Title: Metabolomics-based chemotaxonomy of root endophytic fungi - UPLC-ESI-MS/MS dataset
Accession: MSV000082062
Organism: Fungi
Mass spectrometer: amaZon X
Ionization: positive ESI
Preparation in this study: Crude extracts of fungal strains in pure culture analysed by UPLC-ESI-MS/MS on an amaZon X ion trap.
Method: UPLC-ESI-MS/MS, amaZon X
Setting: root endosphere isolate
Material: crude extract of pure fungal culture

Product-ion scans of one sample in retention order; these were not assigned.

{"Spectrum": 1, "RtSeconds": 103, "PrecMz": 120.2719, "peaks": {"100.115": 100}}

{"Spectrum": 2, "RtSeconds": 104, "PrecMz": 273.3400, "peaks": {"143.039": 15, "144.064": 100, "145.061": 8, "161.028": 2, "211.122": 3, "227.872": 5, "228.147": 2, "253.944": 3, "255.082": 42, "256.116": 37}}

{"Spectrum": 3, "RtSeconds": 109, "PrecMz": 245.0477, "peaks": {"120.081": 77, "144.019": 10, "149.960": 2, "161.212": 2, "172.150": 4, "180.882": 2, "186.173": 74, "187.030": 6, "196.897": 2, "197.088": 3, "200.017": 11, "200.991": 4, "205.928": 9, "209.116": 3, "214.985": 13, "217.068": 100, "221.881": 8, "223.897": 2, "225.041": 4, "226.068": 8, "230.084": 3}}

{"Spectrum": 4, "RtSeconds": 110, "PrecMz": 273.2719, "peaks": {"143.023": 6, "144.074": 100, "145.064": 9, "187.027": 3, "211.068": 3, "245.115": 3, "255.101": 26, "256.103": 27, "257.090": 2}}

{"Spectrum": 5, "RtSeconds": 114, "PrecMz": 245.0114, "peaks": {"102.116": 5, "120.114": 58, "130.053": 4, "131.041": 11, "144.047": 7, "154.177": 3, "171.908": 3, "172.184": 2, "184.834": 5, "186.195": 88, "189.084": 4, "193.116": 6, "198.116": 4, "200.959": 3, "202.022": 7, "204.014": 6, "208.123": 7, "212.897": 4, "215.077": 10, "217.136": 100, "220.022": 3, "220.898": 4, "225.147": 4, "227.065": 10, "227.966": 10, "232.244": 3, "232.928": 3, "240.897": 4}}

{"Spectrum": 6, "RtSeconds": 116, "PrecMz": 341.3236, "peaks": {"111.098": 20, "149.065": 15, "219.866": 25, "228.005": 16, "242.147": 29, "243.140": 32, "265.138": 36, "271.053": 24, "280.816": 14, "282.257": 100, "285.100": 24, "285.278": 18, "292.093": 32, "294.678": 14, "295.865": 14, "301.990": 21, "306.209": 24, "310.014": 18, "313.090": 15, "319.928": 16, "321.241": 15, "321.986": 25, "322.236": 66, "323.230": 26, "324.166": 37, "325.062": 35, "328.990": 16, "337.007": 48}}

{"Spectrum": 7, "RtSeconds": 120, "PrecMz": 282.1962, "peaks": {"109.148": 8, "111.101": 5, "121.098": 7, "123.083": 5, "125.116": 6, "133.006": 5, "135.027": 12, "137.102": 15, "142.146": 6, "149.100": 7, "158.144": 5, "163.170": 16, "165.192": 7, "170.119": 5, "171.035": 11, "177.172": 20, "191.141": 7, "192.175": 8, "198.142": 10, "226.270": 5, "245.256": 5, "247.214": 100, "248.206": 11, "257.851": 5, "262.051": 5, "263.176": 16, "265.174": 88, "266.170": 7}}

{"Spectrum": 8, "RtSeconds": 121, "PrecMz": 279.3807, "peaks": {"128.064": 3, "145.143": 5, "157.074": 71, "158.066": 8, "165.998": 3, "166.962": 4, "170.037": 21, "171.083": 48, "171.994": 5, "186.084": 4, "189.178": 3, "204.897": 2, "220.007": 10, "233.974": 12, "234.928": 2, "236.076": 23, "237.991": 2, "243.188": 3, "245.170": 8, "251.897": 3, "252.803": 2, "258.928": 2, "259.913": 6, "261.021": 4, "262.900": 3, "263.200": 5, "264.046": 100, "265.128": 6}}

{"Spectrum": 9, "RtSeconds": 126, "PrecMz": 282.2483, "peaks": {"107.079": 7, "109.102": 5, "114.149": 6, "121.153": 8, "123.028": 8, "125.137": 9, "132.982": 6, "134.085": 6, "135.113": 20, "137.064": 6, "139.106": 4, "142.141": 7, "149.097": 17, "151.125": 13, "157.054": 5, "163.102": 11, "165.116": 6, "171.103": 6, "177.106": 14, "191.125": 11, "221.028": 5, "245.214": 7, "247.234": 100, "248.170": 13, "263.198": 17, "264.132": 6, "265.189": 81, "266.234": 21}}

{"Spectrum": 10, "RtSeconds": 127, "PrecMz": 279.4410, "peaks": {"157.068": 64, "166.947": 3, "170.068": 16, "171.102": 45, "179.088": 3, "180.053": 2, "189.147": 5, "191.084": 3, "204.991": 3, "219.078": 6, "220.095": 10, "221.959": 5, "230.053": 3, "233.943": 4, "234.111": 2, "236.071": 28, "236.969": 4, "243.078": 2, "245.233": 15, "249.928": 3, "252.146": 3, "256.948": 7, "258.772": 2, "259.149": 5, "263.135": 6, "264.030": 100, "265.013": 16, "268.147": 3}}

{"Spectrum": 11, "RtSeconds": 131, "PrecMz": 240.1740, "peaks": {"100.025": 11, "109.043": 100, "111.083": 11, "123.117": 15, "133.018": 53, "140.106": 65, "141.062": 77, "142.028": 12, "150.070": 60, "168.077": 38, "174.897": 14, "176.866": 13, "179.053": 17, "182.098": 61, "185.928": 11, "193.941": 12, "196.178": 25, "196.925": 12, "201.991": 14, "208.080": 52, "208.237": 18, "211.055": 10, "215.771": 11, "220.147": 17, "220.951": 34, "221.958": 11, "222.244": 16, "237.086": 21}}

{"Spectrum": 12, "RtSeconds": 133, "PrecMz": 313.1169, "peaks": {"123.073": 34, "132.979": 48, "140.116": 32, "148.175": 21, "159.053": 23, "163.052": 75, "165.178": 30, "175.958": 28, "178.876": 51, "192.126": 21, "195.051": 23, "207.116": 54, "223.779": 27, "228.130": 100, "237.119": 23, "247.240": 23, "248.975": 49, "253.962": 21, "257.163": 50, "266.073": 25, "282.221": 31, "292.877": 66, "293.272": 35, "293.772": 33, "295.003": 66, "296.310": 19, "296.995": 46, "305.805": 22}}

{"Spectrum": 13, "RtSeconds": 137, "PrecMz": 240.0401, "peaks": {"100.100": 14, "108.058": 16, "109.041": 100, "110.052": 8, "112.127": 28, "114.051": 11, "122.153": 21, "123.014": 23, "132.989": 11, "140.139": 32, "141.107": 47, "149.999": 19, "151.869": 8, "168.047": 52, "177.073": 15, "177.991": 17, "178.987": 8, "180.066": 13, "182.066": 69, "192.021": 5, "196.238": 21, "202.022": 5, "203.179": 9, "208.076": 20, "221.029": 23, "221.803": 17, "223.116": 20, "227.834": 12}}

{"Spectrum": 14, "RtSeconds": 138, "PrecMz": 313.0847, "peaks": {"101.104": 38, "107.051": 25, "111.084": 55, "123.119": 21, "130.084": 17, "131.109": 39, "133.084": 100, "163.001": 32, "177.003": 32, "183.033": 32, "184.984": 22, "219.199": 38, "228.009": 87, "231.085": 21, "237.124": 45, "251.022": 22, "253.933": 40, "255.196": 52, "257.183": 28, "264.978": 23, "267.020": 20, "269.145": 40, "273.866": 35, "282.866": 23, "293.144": 59, "294.977": 21, "295.681": 20, "296.333": 33}}

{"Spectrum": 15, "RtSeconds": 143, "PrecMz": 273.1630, "peaks": {"125.059": 2, "131.929": 2, "143.113": 12, "144.049": 100, "145.045": 5, "161.029": 6, "186.991": 4, "225.084": 2, "227.023": 3, "227.950": 8, "229.163": 2, "245.023": 3, "253.202": 4, "255.109": 33, "256.093": 32, "257.148": 4}}

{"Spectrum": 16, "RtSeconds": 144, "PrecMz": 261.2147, "peaks": {"115.055": 7, "120.043": 7, "136.051": 91, "144.087": 44, "146.949": 30, "161.061": 6, "198.064": 18, "203.085": 16, "205.834": 11, "214.986": 16, "215.190": 6, "215.985": 7, "218.928": 7, "227.147": 11, "231.053": 15, "232.022": 10, "233.083": 100, "237.803": 12, "241.088": 21, "241.802": 15, "241.996": 7, "242.152": 10, "242.959": 11, "243.215": 13, "243.953": 18, "244.261": 9, "246.021": 12, "258.920": 10}}

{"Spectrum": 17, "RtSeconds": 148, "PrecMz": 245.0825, "peaks": {"120.078": 100, "130.052": 8, "144.007": 6, "169.147": 7, "172.022": 4, "174.991": 6, "178.991": 3, "186.204": 97, "187.132": 19, "189.029": 3, "198.116": 6, "209.085": 3, "211.241": 4, "215.036": 27, "216.053": 4, "217.038": 41, "223.272": 4, "225.051": 5, "226.803": 9, "227.058": 6}}

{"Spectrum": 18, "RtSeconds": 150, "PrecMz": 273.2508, "peaks": {"143.060": 16, "144.063": 100, "145.080": 7, "245.100": 3, "252.955": 2, "255.079": 31, "256.086": 37, "257.148": 3}}

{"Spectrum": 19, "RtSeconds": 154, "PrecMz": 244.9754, "peaks": {"101.053": 3, "116.084": 4, "117.116": 4, "120.049": 85, "125.084": 2, "130.073": 12, "130.992": 2, "144.020": 23, "144.161": 2, "152.960": 3, "159.146": 3, "172.834": 5, "173.067": 2, "187.225": 11, "199.899": 5, "200.111": 6, "207.017": 2, "212.147": 2, "215.066": 37, "215.865": 2, "217.060": 100, "224.953": 16, "226.970": 3, "228.168": 14, "229.053": 4}}

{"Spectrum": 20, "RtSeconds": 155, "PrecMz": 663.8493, "peaks": {"418.178": 3, "495.280": 20, "496.203": 7, "496.960": 4, "497.245": 4, "503.803": 4, "522.410": 4, "551.274": 59, "551.409": 9, "552.208": 17, "552.381": 6, "552.806": 3, "553.257": 6, "565.171": 3, "590.972": 3, "599.813": 3, "600.121": 5, "600.835": 5, "607.264": 100, "607.637": 9, "608.285": 29, "609.248": 4, "616.161": 6, "616.880": 3, "627.166": 3, "627.901": 5, "648.351": 4, "653.428": 4}}

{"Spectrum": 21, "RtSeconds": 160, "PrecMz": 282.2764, "peaks": {"107.134": 8, "109.111": 20, "111.083": 8, "121.112": 23, "123.071": 6, "125.118": 6, "135.111": 21, "149.077": 13, "151.196": 9, "156.142": 11, "157.103": 6, "163.153": 16, "165.118": 7, "170.117": 7, "177.073": 22, "181.101": 7, "191.157": 11, "198.094": 10, "212.161": 11, "240.240": 6, "246.119": 7, "247.221": 100, "248.248": 9, "263.054": 6, "263.269": 11, "264.149": 16, "265.223": 80, "266.247": 21}}

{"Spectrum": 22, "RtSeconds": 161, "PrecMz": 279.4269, "peaks": {"109.116": 3, "156.154": 5, "157.081": 45, "158.051": 3, "166.996": 4, "170.053": 29, "171.105": 38, "172.018": 9, "175.024": 5, "188.101": 4, "215.114": 3, "220.038": 14, "232.988": 7, "234.038": 7, "235.022": 4, "236.025": 11, "238.053": 5, "245.280": 4, "250.093": 3, "255.886": 3, "256.197": 3, "260.211": 3, "260.953": 7, "262.129": 3, "263.018": 5, "264.030": 100, "265.020": 8, "275.767": 3}}

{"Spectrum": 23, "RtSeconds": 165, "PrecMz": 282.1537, "peaks": {"109.136": 6, "111.089": 9, "121.109": 6, "123.094": 14, "128.088": 7, "135.096": 11, "137.048": 11, "142.087": 4, "149.136": 16, "151.138": 9, "153.062": 6, "158.088": 6, "163.132": 20, "170.111": 7, "171.116": 5, "177.105": 19, "179.162": 4, "184.101": 6, "198.202": 4, "222.000": 5, "223.009": 6, "247.192": 100, "248.222": 13, "262.950": 10, "263.161": 10, "264.191": 4, "265.189": 96, "266.251": 20}}

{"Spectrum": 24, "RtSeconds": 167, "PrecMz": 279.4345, "peaks": {"121.108": 3, "133.053": 3, "147.116": 3, "148.928": 8, "157.087": 40, "170.026": 13, "171.088": 34, "172.158": 8, "186.241": 2, "196.036": 5, "198.115": 3, "215.178": 6, "219.990": 10, "220.922": 4, "233.029": 4, "233.992": 3, "236.035": 18, "237.147": 5, "242.991": 3, "245.137": 9, "260.077": 5, "261.011": 13, "262.039": 7, "263.061": 5, "263.230": 6, "263.745": 9, "264.046": 100, "265.006": 19}}

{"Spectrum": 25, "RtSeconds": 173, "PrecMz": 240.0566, "peaks": {"100.120": 49, "109.139": 100, "111.145": 13, "123.113": 65, "133.025": 48, "134.106": 61, "138.985": 22, "140.035": 28, "141.057": 31, "142.142": 20, "150.033": 34, "152.116": 19, "158.990": 22, "164.142": 36, "167.961": 29, "174.803": 21, "176.932": 22, "180.085": 10, "181.022": 9, "194.241": 30, "203.803": 10, "208.959": 28, "211.006": 16, "212.021": 9, "220.212": 26, "222.147": 15, "222.898": 15, "223.207": 9}}

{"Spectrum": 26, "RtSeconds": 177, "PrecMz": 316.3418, "peaks": {"102.102": 100, "103.133": 4, "115.076": 3, "123.114": 32, "124.127": 2, "128.112": 7, "133.060": 4, "184.125": 10, "255.089": 5, "256.281": 2, "296.047": 2, "299.240": 3}}

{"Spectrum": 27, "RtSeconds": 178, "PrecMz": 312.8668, "peaks": {"109.097": 16, "123.160": 15, "130.053": 7, "145.064": 53, "146.035": 6, "149.019": 10, "151.074": 9, "173.022": 6, "174.955": 9, "177.002": 100, "177.996": 10, "187.975": 21, "189.017": 6, "207.054": 9, "227.997": 50, "228.164": 8, "237.112": 7, "239.122": 7, "248.104": 7, "252.866": 14, "267.991": 7, "269.102": 6, "279.078": 6, "293.139": 10, "294.123": 18, "294.361": 6, "295.189": 18, "312.866": 7}}

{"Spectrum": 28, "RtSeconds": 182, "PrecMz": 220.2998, "peaks": {"135.085": 13, "136.053": 5, "161.107": 88, "175.053": 10, "178.114": 12, "196.867": 2, "201.084": 8, "202.053": 100, "202.210": 15}}

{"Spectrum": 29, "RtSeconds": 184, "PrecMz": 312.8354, "peaks": {"123.056": 5, "133.018": 9, "137.117": 3, "145.043": 49, "147.129": 3, "175.086": 5, "176.986": 100, "177.962": 6, "188.028": 81, "189.028": 6, "190.991": 4, "205.959": 4, "228.077": 17, "235.150": 3, "237.226": 4, "239.147": 3, "241.107": 5, "251.086": 5, "252.924": 8, "257.303": 5, "267.874": 5, "276.972": 3, "280.146": 4, "282.962": 6, "292.815": 4, "294.048": 12, "295.141": 5, "295.746": 5}}

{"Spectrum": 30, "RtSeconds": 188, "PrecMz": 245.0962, "peaks": {"120.074": 100, "130.046": 18, "130.984": 7, "143.994": 5, "147.114": 3, "153.928": 3, "171.983": 4, "182.996": 4, "183.153": 3, "186.213": 100, "187.116": 10, "188.928": 4, "194.178": 4, "197.029": 31, "197.803": 5, "198.105": 9, "199.991": 5, "200.908": 8, "206.866": 2, "208.152": 5, "209.115": 3, "213.170": 6, "215.056": 12, "217.117": 55, "225.133": 7, "225.825": 6, "228.078": 17}}

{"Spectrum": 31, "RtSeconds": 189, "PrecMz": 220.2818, "peaks": {"120.084": 25, "134.991": 18, "137.048": 28, "149.178": 15, "160.998": 100, "163.110": 37, "170.835": 14, "178.927": 25, "189.964": 96, "200.239": 74, "200.901": 20, "201.063": 6, "202.053": 20, "203.146": 18}}

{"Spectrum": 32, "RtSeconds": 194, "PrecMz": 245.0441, "peaks": {"102.115": 3, "112.084": 7, "115.022": 5, "120.088": 94, "130.105": 9, "143.022": 4, "143.840": 8, "144.151": 7, "151.178": 5, "153.865": 3, "161.002": 7, "185.178": 5, "186.168": 100, "187.211": 18, "189.018": 5, "194.115": 4, "197.112": 5, "199.093": 7, "201.118": 4, "202.116": 6, "203.803": 5, "215.135": 10, "216.109": 18, "217.053": 68, "225.214": 6, "226.118": 14, "228.131": 15, "228.959": 11}}

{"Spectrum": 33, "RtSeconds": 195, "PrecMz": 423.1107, "peaks": {"136.085": 16, "215.022": 20, "228.178": 19, "239.029": 24, "252.116": 23, "256.047": 18, "266.116": 19, "304.928": 17, "321.034": 19, "336.190": 22, "359.128": 20, "359.308": 28, "360.991": 25, "361.973": 37, "365.022": 19, "372.240": 17, "375.977": 27, "377.103": 49, "377.922": 31, "378.847": 18, "379.107": 58, "379.298": 33, "386.937": 18, "388.222": 21, "404.068": 53, "405.150": 100, "407.232": 21, "410.804": 21}}

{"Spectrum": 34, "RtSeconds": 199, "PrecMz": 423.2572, "peaks": {"178.866": 16, "221.086": 16, "228.741": 16, "239.053": 11, "252.057": 17, "267.932": 15, "275.334": 16, "291.982": 16, "308.978": 35, "336.066": 16, "339.273": 16, "343.366": 12, "351.164": 22, "358.897": 13, "362.192": 27, "366.053": 13, "368.053": 13, "375.832": 12, "378.655": 45, "379.155": 16, "380.098": 23, "387.187": 17, "387.973": 16, "391.741": 12, "392.774": 14, "404.323": 21, "405.147": 100, "407.089": 18}}

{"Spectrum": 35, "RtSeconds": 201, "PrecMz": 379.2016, "peaks": {"136.076": 100, "194.938": 20, "249.160": 23, "255.054": 15, "268.067": 67, "308.223": 16, "314.897": 13, "315.151": 18, "317.062": 19, "317.978": 20, "319.897": 22, "336.928": 21, "344.008": 23, "346.741": 18, "350.320": 12, "351.929": 13, "355.825": 26, "356.304": 17, "356.722": 14, "359.091": 43, "360.036": 36, "360.197": 12, "360.950": 41, "361.716": 15, "361.939": 28, "363.058": 31, "372.030": 22, "375.868": 18}}

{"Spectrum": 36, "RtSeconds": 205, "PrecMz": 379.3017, "peaks": {"136.072": 100, "195.065": 58, "201.082": 39, "225.045": 27, "245.022": 26, "250.960": 51, "266.115": 31, "280.053": 39, "293.080": 41, "294.198": 41, "306.243": 31, "316.040": 44, "334.045": 71, "335.023": 26, "336.944": 53, "338.803": 45, "339.835": 65, "344.679": 31, "349.180": 39, "352.960": 47, "354.774": 43, "357.082": 32, "360.061": 88, "361.071": 47, "361.372": 66, "362.148": 41, "363.167": 58, "365.926": 38}}

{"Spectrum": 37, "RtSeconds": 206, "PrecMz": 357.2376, "peaks": {"101.000": 7, "127.071": 6, "133.065": 100, "145.076": 48, "153.067": 6, "177.075": 21, "188.993": 13, "195.989": 7, "202.014": 7, "203.011": 6, "207.054": 30, "216.054": 6, "223.023": 6, "228.120": 18, "251.094": 24, "252.097": 8, "256.157": 7, "258.997": 7, "269.070": 24, "295.120": 22, "311.213": 7, "313.113": 23, "315.744": 6, "326.053": 7, "338.857": 6, "339.123": 14, "340.129": 16, "341.053": 12}}

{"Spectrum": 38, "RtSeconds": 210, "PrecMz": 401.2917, "peaks": {"127.140": 5, "133.092": 100, "134.104": 5, "145.051": 43, "146.046": 5, "147.047": 10, "151.055": 16, "163.044": 17, "163.967": 6, "171.015": 6, "177.076": 38, "177.954": 5, "189.056": 24, "195.086": 46, "207.106": 37, "215.093": 21, "220.995": 6, "239.117": 19, "251.147": 48, "275.113": 5, "295.123": 42, "313.123": 48, "314.117": 7, "339.038": 16, "357.148": 42, "358.233": 8, "383.104": 17, "384.116": 8}}

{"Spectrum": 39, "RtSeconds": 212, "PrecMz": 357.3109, "peaks": {"133.084": 100, "134.073": 7, "145.052": 57, "146.051": 6, "157.024": 7, "163.075": 13, "177.050": 18, "177.984": 7, "189.010": 34, "195.031": 19, "203.079": 9, "207.080": 35, "215.134": 7, "216.014": 6, "217.125": 6, "228.122": 32, "251.107": 28, "256.063": 10, "257.160": 20, "269.121": 25, "270.039": 6, "295.217": 13, "308.335": 6, "313.175": 23, "327.001": 7, "328.151": 6, "339.131": 21, "341.134": 8}}

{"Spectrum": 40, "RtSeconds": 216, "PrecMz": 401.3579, "peaks": {"127.018": 9, "133.054": 100, "134.094": 7, "145.086": 54, "146.177": 5, "147.060": 16, "151.074": 11, "163.059": 14, "164.070": 6, "171.120": 9, "177.098": 39, "189.039": 38, "195.111": 42, "207.060": 28, "215.019": 14, "221.123": 9, "239.123": 17, "251.084": 52, "252.103": 8, "283.017": 6, "295.115": 44, "296.201": 6, "313.092": 66, "339.160": 11, "357.182": 53, "358.105": 7, "382.135": 7, "383.208": 16}}

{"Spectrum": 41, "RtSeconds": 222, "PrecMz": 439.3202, "peaks": {"189.078": 23, "229.991": 20, "313.959": 28, "323.132": 21, "324.872": 20, "337.147": 24, "348.048": 32, "351.041": 45, "355.053": 26, "365.401": 20, "366.334": 23, "369.061": 19, "375.143": 47, "378.109": 74, "383.178": 24, "395.065": 76, "395.997": 21, "396.990": 22, "400.105": 21, "403.131": 23, "408.057": 52, "412.178": 34, "416.481": 25, "420.009": 45, "420.800": 31, "421.187": 100, "422.068": 41, "423.056": 54}}

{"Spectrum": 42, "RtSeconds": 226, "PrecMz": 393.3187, "peaks": {"204.103": 2, "216.079": 35, "217.058": 5, "300.064": 100, "301.106": 19, "333.068": 6, "343.104": 9, "361.106": 23, "362.081": 6, "375.072": 29, "376.118": 7}}

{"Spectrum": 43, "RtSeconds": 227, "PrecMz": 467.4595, "peaks": {"155.990": 27, "210.028": 16, "261.959": 16, "272.991": 21, "282.960": 17, "305.053": 16, "332.162": 18, "336.075": 31, "363.210": 19, "374.116": 19, "380.056": 16, "383.053": 17, "403.113": 19, "405.078": 24, "407.000": 42, "418.305": 16, "422.095": 18, "423.188": 88, "428.931": 16, "432.091": 22, "435.211": 16, "436.231": 19, "448.084": 25, "448.305": 29, "449.165": 100, "450.179": 61, "451.056": 35, "458.928": 18}}

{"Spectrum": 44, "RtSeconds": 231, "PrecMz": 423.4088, "peaks": {"138.022": 18, "156.959": 16, "202.897": 20, "221.242": 18, "273.163": 35, "278.147": 16, "283.928": 32, "287.079": 25, "292.084": 16, "320.206": 26, "335.053": 13, "338.054": 16, "346.116": 27, "361.135": 18, "377.116": 19, "378.209": 15, "379.114": 100, "379.274": 78, "379.460": 41, "383.886": 15, "387.241": 24, "392.143": 19, "400.147": 14, "404.039": 36, "405.146": 36, "405.979": 13, "406.948": 45, "416.117": 13}}

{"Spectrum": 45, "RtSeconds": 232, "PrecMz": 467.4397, "peaks": {"235.928": 4, "257.129": 5, "260.941": 5, "317.087": 6, "361.143": 14, "366.147": 4, "379.133": 28, "380.303": 7, "384.772": 14, "398.208": 7, "405.204": 20, "406.176": 7, "420.834": 4, "423.150": 92, "424.112": 15, "424.897": 8, "425.148": 4, "436.084": 6, "437.139": 6, "445.234": 35, "446.201": 51, "446.808": 7, "447.252": 100, "447.790": 6, "448.157": 42, "449.150": 23, "450.237": 10, "463.928": 9}}

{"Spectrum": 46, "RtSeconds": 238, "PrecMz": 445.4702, "peaks": {"133.073": 100, "145.033": 34, "146.030": 8, "163.081": 8, "171.069": 6, "177.037": 76, "187.148": 6, "189.075": 35, "190.038": 10, "195.056": 32, "207.087": 32, "208.065": 7, "215.104": 31, "221.066": 18, "233.014": 12, "239.113": 27, "240.080": 9, "251.105": 62, "259.084": 7, "283.138": 25, "295.105": 47, "313.114": 13, "339.124": 42, "357.138": 78, "358.127": 12, "401.162": 58, "402.197": 6, "427.261": 19}}

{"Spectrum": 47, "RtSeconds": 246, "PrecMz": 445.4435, "peaks": {"127.094": 10, "133.092": 100, "145.062": 51, "146.097": 9, "163.055": 10, "171.121": 16, "177.108": 85, "189.013": 70, "195.040": 35, "215.056": 63, "221.077": 28, "232.950": 8, "239.113": 77, "251.076": 82, "259.118": 9, "269.040": 10, "282.986": 16, "295.119": 71, "296.118": 9, "339.153": 40, "357.178": 38, "358.166": 20, "383.104": 20, "401.097": 75, "401.293": 12, "427.117": 54, "428.133": 10, "429.131": 27}}

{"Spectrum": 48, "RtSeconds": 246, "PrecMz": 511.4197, "peaks": {"207.116": 3, "213.107": 3, "256.986": 4, "258.964": 3, "259.158": 5, "287.053": 3, "361.090": 7, "362.210": 4, "379.172": 10, "379.403": 3, "405.220": 9, "422.084": 4, "423.167": 14, "449.239": 10, "452.390": 3, "462.962": 3, "467.195": 75, "467.310": 11, "468.130": 14, "469.236": 7, "489.180": 20, "490.269": 48, "491.213": 100, "492.237": 31, "493.203": 13, "495.199": 4, "495.496": 3, "509.141": 3}}

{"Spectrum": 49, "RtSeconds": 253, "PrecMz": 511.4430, "peaks": {"166.959": 13, "199.034": 5, "215.021": 14, "229.053": 14, "259.303": 4, "260.836": 11, "315.209": 14, "319.115": 6, "335.206": 13, "350.278": 5, "361.147": 14, "379.053": 3, "405.233": 13, "423.302": 16, "424.240": 16, "425.057": 11, "427.834": 9, "435.960": 7, "449.053": 3, "451.052": 3, "467.131": 100, "467.299": 25, "468.290": 16, "469.274": 10, "487.274": 5, "493.079": 26, "494.203": 36, "494.413": 10}}

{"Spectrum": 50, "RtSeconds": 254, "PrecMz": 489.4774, "peaks": {"145.045": 29, "171.061": 24, "177.053": 58, "178.100": 12, "189.049": 73, "195.059": 32, "206.210": 19, "215.027": 47, "220.803": 13, "221.133": 42, "233.113": 16, "239.113": 89, "251.109": 65, "252.065": 10, "259.009": 10, "283.164": 61, "295.123": 54, "296.135": 30, "327.169": 14, "339.118": 52, "357.179": 17, "383.181": 67, "401.166": 59, "402.226": 17, "427.241": 25, "445.248": 100, "446.153": 17, "471.253": 25}}

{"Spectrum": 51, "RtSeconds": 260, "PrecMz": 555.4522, "peaks": {"206.053": 6, "214.871": 7, "215.039": 6, "273.115": 4, "317.144": 7, "318.179": 6, "350.053": 5, "361.177": 2, "372.365": 7, "405.155": 9, "406.149": 4, "423.185": 24, "449.138": 8, "450.991": 8, "467.150": 32, "469.272": 11, "491.178": 6, "493.138": 19, "511.157": 100, "512.030": 3, "512.398": 8, "513.191": 3, "522.928": 7, "537.252": 21}}
